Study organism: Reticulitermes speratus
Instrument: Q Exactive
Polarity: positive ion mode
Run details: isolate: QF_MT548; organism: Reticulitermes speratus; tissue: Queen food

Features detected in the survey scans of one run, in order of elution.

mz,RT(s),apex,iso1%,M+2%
365.8663,2674,2.3e4,-,-
304.3174,2676,2.6e4,-,-
232.8966,2677,3.3e4,-,-
588.5487,2677,2.7e4,-,-
689.1996,2677,2.3e4,-,-
478.1782,2680,2.9e4,-,-
264.8442,2682,6.5e4,-,-
285.2428,2684,2.7e4,-,-
442.7963,2686,4.3e4,-,-
378.9778,2686,3.5e4,-,-
392.9939,2686,2.7e4,-,-
384.3471,2686,2.4e4,-,-
304.3247,2686,2.4e4,-,-
304.2925,2687,4.3e4,-,-
446.1208,2687,2.4e4,-,-
571.9053,2689,1.3e5,-,-
577.8360,2689,1.3e5,-,-
597.8041,2689,9.1e4,-,-
470.8451,2689,8.6e4,-,-
513.8424,2689,8.6e4,-,-
581.8302,2689,7.4e4,-,-
633.9585,2689,6.8e4,-,-
537.7472,2689,5.8e4,-,-
533.7522,2689,5.3e4,-,-
451.8146,2689,4.0e4,-,-
521.7723,2689,3.4e4,-,-
538.8340,2689,2.5e4,-,-
304.1849,2693,7.4e4,-,-
304.3029,2693,7.3e4,-,-
698.2558,2699,2.5e4,-,-
287.1693,2699,2.4e4,-,-
257.2108,2700,2.4e4,-,-
451.8143,2703,1.3e5,-,-
553.8589,2703,1.2e5,-,-
304.3076,2703,1.0e5,-,-
550.8753,2703,1.0e5,-,-
601.7403,2703,1.0e5,-,-
427.8147,2703,9.8e4,-,-
468.8456,2703,9.4e4,-,-
494.7498,2703,8.8e4,-,-
